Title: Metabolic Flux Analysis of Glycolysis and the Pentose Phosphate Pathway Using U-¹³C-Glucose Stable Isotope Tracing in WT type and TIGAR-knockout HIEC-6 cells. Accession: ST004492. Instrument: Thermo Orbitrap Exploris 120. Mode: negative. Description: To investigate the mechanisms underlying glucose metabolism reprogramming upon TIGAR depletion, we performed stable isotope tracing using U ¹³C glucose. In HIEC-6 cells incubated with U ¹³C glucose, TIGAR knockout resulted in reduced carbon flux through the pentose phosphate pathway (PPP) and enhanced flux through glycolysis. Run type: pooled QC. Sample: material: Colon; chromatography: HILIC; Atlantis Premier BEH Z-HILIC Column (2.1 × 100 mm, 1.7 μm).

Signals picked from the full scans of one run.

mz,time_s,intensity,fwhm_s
100.934,129,1.7e6,2
115.921,129,1.3e6,2
292.943,129,1.2e6,4
319.962,129,7.1e5,4
136.892,129,6.2e5,3
297.939,129,3.6e5,3
820.212,129,2.5e5,3
201.997,129,2.5e5,2
301.933,129,2.2e5,4
346.980,129,1.9e5,5
201.071,129,1.9e5,4
118.927,129,1.8e5,3
202.079,130,9.3e5,4
299.936,130,4.0e5,3
103.040,130,1.9e5,10
340.034,130,7.0e5,6
222.030,130,6.7e5,5
447.086,130,2.5e5,4
71.050,130,2.0e5,3
115.040,130,7.1e5,3
715.154,130,2.3e5,5
72.009,131,7.2e5,2
527.095,131,2.9e5,6
714.156,131,1.8e5,5
73.029,131,2.4e5,10
243.160,131,1.9e5,5
141.017,131,1.2e6,5
341.031,131,1.0e6,8
158.939,132,1.5e6,4
238.913,132,3.6e5,31
194.906,132,7.4e5,2
112.986,132,2.1e5,35
217.003,133,1.4e6,10
142.925,134,3.3e5,14
191.984,134,3.2e5,15
141.017,134,1.5e6,3
136.892,134,1.7e5,2
412.105,135,6.3e5,3
317.148,135,7.5e5,4
115.921,135,5.3e5,1
411.107,135,2.3e5,3
208.065,136,1.2e6,4
267.091,136,3.6e5,2
293.175,136,3.1e5,6
612.202,136,2.1e5,4
388.060,136,3.1e5,3
441.153,136,2.2e5,5
202.038,136,1.9e5,5
696.229,136,1.8e5,3
260.955,136,9.0e5,4
243.062,136,8.8e5,3
246.028,136,6.9e5,5
530.199,136,5.5e5,4
117.929,136,5.4e5,6
365.167,136,4.7e5,4
131.084,136,3.5e5,3
483.178,136,3.5e5,3
298.130,136,2.8e5,6
353.078,136,2.6e5,4
265.951,136,2.5e5,4
222.982,136,2.1e5,4
518.244,136,1.8e5,2
312.996,136,1.8e5,4
146.966,137,1.5e6,7
258.958,137,1.4e6,4
215.065,137,1.1e6,5
100.934,137,9.9e5,3
448.196,137,8.7e5,3
115.921,137,7.8e5,1
531.197,137,6.6e5,4
288.077,137,6.2e5,6
299.138,137,5.3e5,3
306.049,137,5.2e5,6
381.095,137,5.1e5,3
379.118,137,4.8e5,4
248.024,137,3.0e5,5
265.148,137,2.9e5,5
114.934,137,2.6e5,5
450.191,137,2.3e5,3
153.031,137,2.3e5,3
697.228,137,2.1e5,3
236.953,137,2.0e5,4
504.264,137,2.0e5,4
377.123,137,1.3e6,4
359.150,137,5.5e5,4
188.046,137,4.7e5,5
265.037,137,4.5e5,6
447.170,137,2.3e5,4
247.026,137,2.3e5,5
316.890,137,2.2e5,3
684.274,137,2.1e5,3
190.043,137,2.0e5,4
154.947,137,1.9e5,6
602.271,137,1.9e5,3
202.079,137,8.6e5,4
317.102,137,6.9e5,4
209.155,137,6.4e5,7
203.087,137,5.2e5,4
195.906,137,3.1e5,4
613.200,137,2.9e5,4
89.024,137,2.8e5,20
263.954,137,1.8e5,4
285.977,137,6.2e5,4
287.974,137,2.5e5,4
313.098,137,2.2e5,4
201.071,137,2.0e5,4
436.240,137,1.9e5,3
460.123,138,4.1e5,5
253.145,138,3.6e5,6
141.017,138,9.5e5,4
307.047,138,1.2e6,7
459.126,139,2.6e5,5
542.127,139,1.8e5,4
141.017,140,1.3e6,2
168.836,141,3.1e5,10
143.991,141,1.9e5,3
189.034,141,2.1e5,4
141.017,142,1.6e6,5
116.972,142,1.9e5,6
170.833,142,6.7e5,14
168.836,142,3.5e5,2
242.078,143,2.6e5,3
143.991,143,2.0e5,3
163.840,143,1.9e5,9
165.837,143,1.9e5,8
172.830,144,3.2e5,14
168.836,144,4.0e5,2
144.866,144,1.8e5,7
149.919,144,1.9e5,6
132.012,145,1.5e6,2
224.907,145,8.9e5,2
125.875,145,3.1e5,2
214.016,145,5.2e5,5
287.902,145,2.3e5,5
216.990,145,8.4e5,11
248.951,145,2.7e5,6
262.880,146,4.0e5,8
125.875,146,3.4e5,1
181.051,146,2.8e5,5
287.014,146,7.9e5,4
224.907,146,1.1e6,2
100.934,146,6.1e5,1
381.971,146,4.3e5,4
166.018,147,1.2e6,4
260.883,147,6.7e5,7
453.044,147,5.1e5,3
321.950,147,2.7e5,4
357.926,147,7.1e5,4
189.971,147,2.8e5,7
319.027,147,2.3e5,3
275.037,147,2.1e5,3
460.124,147,1.9e5,4
533.122,147,1.9e5,4
134.008,147,1.8e5,4
171.077,147,4.4e5,2
383.020,147,2.4e5,2
359.150,147,2.2e5,3
353.078,147,1.8e5,3
224.907,147,1.3e6,3
285.089,147,1.2e6,3
209.155,147,6.5e5,3
377.123,147,5.3e5,4
320.025,147,5.2e5,4
125.875,147,4.2e5,3
188.046,147,2.4e5,4
212.090,148,1.4e6,5
100.934,148,1.4e6,2
356.001,148,1.0e6,4
380.046,148,1.0e6,4
354.076,148,8.7e5,3
451.119,148,7.4e5,4
449.194,148,7.0e5,3
164.072,148,5.8e5,1
285.977,148,4.8e5,3
317.102,148,4.4e5,3
335.985,148,4.2e5,3
288.077,148,3.9e5,5
215.065,148,3.4e5,4
89.024,148,3.0e5,11
94.981,148,2.5e5,3
450.121,148,2.4e5,2
265.951,148,1.9e5,4
258.958,148,1.0e6,4
115.921,148,8.5e5,2
206.049,148,5.2e5,3
246.028,148,5.2e5,5
157.037,148,3.5e5,1
448.196,148,2.6e5,3
265.037,148,2.6e5,6
299.138,148,2.3e5,3
379.117,148,2.3e5,3
531.197,148,1.9e5,3
115.921,148,8.4e5,4
136.892,148,6.5e5,8
522.189,148,4.1e5,3
293.176,148,2.7e5,6
524.114,148,2.7e5,3
521.192,148,2.2e5,3
112.052,148,2.1e5,59
428.996,148,2.1e5,4
201.071,148,1.8e5,5
247.026,148,1.8e5,5
307.047,149,8.0e5,7
356.159,149,7.1e5,3
209.155,149,6.3e5,3
215.067,149,4.2e5,5
306.049,149,3.5e5,5
253.145,149,3.4e5,6
134.047,149,1.9e5,51
316.890,149,1.8e5,5
202.079,149,8.0e5,4
135.895,149,2.4e5,7
390.097,149,2.4e5,4
445.128,149,1.9e5,3
595.184,149,1.8e5,2
429.154,149,7.3e5,2
225.065,149,5.2e5,4
116.051,149,5.0e5,3
358.084,149,4.7e5,4
261.041,149,4.3e5,4
427.071,149,2.9e5,3
160.935,150,9.6e5,6
159.093,150,5.2e5,2
288.060,150,4.4e5,3
331.954,150,3.2e5,3
285.086,150,5.8e5,4
319.023,150,2.2e5,3
194.906,150,1.3e6,2
307.068,150,1.8e5,5
134.895,151,1.4e6,1
146.966,151,7.9e5,3
168.836,151,3.9e5,7
158.939,152,1.1e6,2
256.059,153,2.2e5,3
100.934,153,4.8e5,2
353.102,153,2.3e5,2
217.003,154,1.4e6,19
132.012,154,1.3e6,2
147.068,154,5.5e5,1
164.072,154,3.4e5,13
146.046,154,2.8e5,3
263.097,154,1.2e6,2
217.109,154,1.0e6,2
289.131,154,9.9e5,2
233.087,154,9.2e5,2
153.067,154,5.3e5,3
198.052,154,3.2e5,2
89.024,154,2.7e5,3
399.161,154,2.7e5,2
143.046,154,2.4e5,2
233.078,154,2.7e5,2
141.017,155,1.5e6,8
160.936,155,5.2e5,2
269.055,155,1.8e5,2
191.984,155,3.4e5,8
357.062,155,3.3e5,6
168.836,156,3.7e5,1
143.991,156,1.9e5,5
116.972,156,2.4e5,4
158.939,156,7.8e5,2
160.936,156,6.0e5,1
191.984,157,3.3e5,1
141.017,157,1.7e6,1
134.895,157,1.1e6,1
217.003,157,1.3e6,3
170.833,157,8.0e5,12
119.947,157,2.4e5,4
143.991,157,2.2e5,2
174.829,157,1.9e5,6
134.895,157,1.0e6,1
89.024,157,2.3e5,2
144.866,157,2.1e5,2
141.017,158,1.6e6,2
168.836,158,5.5e5,3
163.840,158,2.3e5,6
172.830,158,4.6e5,11
211.929,158,2.8e5,8
143.991,158,2.4e5,2
116.972,158,2.4e5,3
165.837,159,2.4e5,3
191.984,159,3.6e5,2
282.084,160,4.6e5,4
89.024,160,2.5e5,1
146.966,161,9.8e5,5
160.936,161,7.6e5,9
100.934,161,3.8e5,1
115.921,161,3.5e5,1
152.002,161,1.2e6,8
151.061,161,5.7e5,2
194.906,161,1.5e6,5
282.993,161,2.7e5,5
263.985,161,4.8e5,5
128.035,161,2.7e5,5
240.938,161,2.7e5,4
264.982,161,2.1e5,5
413.036,162,5.5e5,4
215.023,162,5.1e5,2
117.929,162,3.7e5,9
159.939,162,3.5e5,4
280.909,162,3.2e5,4
114.949,162,2.1e5,6
395.063,162,1.8e5,3
414.033,162,1.4e6,4
146.966,162,1.2e6,7
100.934,162,9.4e5,2
325.004,162,8.5e5,6
503.063,162,7.6e5,2
115.921,162,5.9e5,3
206.002,162,5.8e5,5
303.934,162,5.8e5,4
100.040,162,4.5e5,4
174.077,162,4.4e5,3
417.008,162,4.0e5,2
388.991,162,3.1e5,3
335.051,162,3.0e5,3
502.066,162,2.8e5,3
401.080,162,2.3e5,4
285.905,162,2.3e5,3
415.030,162,2.3e5,4
236.953,162,2.1e5,8
584.069,162,2.0e5,3
298.130,162,1.9e5,5
293.176,162,1.8e5,5
230.047,162,1.5e6,5
168.989,162,4.9e5,17
283.908,162,4.4e5,3
324.006,162,3.8e5,6
585.066,162,2.5e5,2
281.911,163,3.9e5,3
209.155,163,3.8e5,3
306.033,163,3.4e5,5
304.013,163,3.0e5,3
353.014,163,3.0e5,4
496.036,163,2.5e5,4
238.913,163,2.0e5,11
495.039,163,1.8e5,4
300.959,163,3.1e5,6
195.906,163,2.7e5,7
85.004,164,4.2e5,27
159.939,164,3.3e5,4
182.013,165,2.0e5,4
168.836,165,4.4e5,3
168.836,166,4.2e5,2
160.936,166,4.3e5,1
171.947,166,8.0e5,1
260.057,166,2.9e5,2
319.029,166,2.6e5,2
293.995,166,1.8e5,3
92.034,167,7.0e5,1
188.045,167,6.2e5,1
190.052,167,2.3e5,1
322.077,167,2.1e5,3
134.895,167,1.3e6,1
141.017,167,9.4e5,2
146.082,167,5.0e5,3
303.081,167,4.4e5,3
300.106,167,2.4e5,4
315.125,167,2.2e5,2
226.089,167,2.0e5,2
276.062,167,1.9e5,3
316.121,167,8.5e5,2
330.117,167,6.2e5,2
173.963,167,4.9e5,1
87.009,167,5.1e5,1
270.975,167,2.2e5,4
275.021,167,2.2e5,2
214.946,167,1.7e5,4
202.041,168,1.9e5,2
189.056,168,2.7e5,4
298.030,168,1.8e5,2
78.919,168,1.2e6,2
190.052,168,1.0e6,3
115.021,168,9.7e5,4
178.844,168,7.5e5,2
260.731,168,4.7e5,2
174.002,168,4.7e5,8
146.983,168,2.5e5,10
181.919,168,2.2e5,6
92.034,168,1.5e6,1
80.917,168,1.3e6,3
243.968,168,1.0e6,5
180.842,168,6.6e5,3
130.051,168,5.0e5,5
258.733,168,4.7e5,2
262.728,168,3.6e5,2
163.896,168,2.7e5,2
346.989,168,2.7e5,4
165.894,168,2.4e5,3
100.954,168,1.9e5,9
202.079,169,1.2e6,4
221.012,169,6.5e5,3
203.087,169,6.3e5,4
171.027,169,5.3e5,11
216.781,169,4.9e5,3
100.934,169,4.4e5,6
347.987,169,3.6e5,4
212.786,169,3.4e5,4
190.072,169,2.0e5,4
71.014,169,6.0e5,5
214.783,169,5.6e5,4
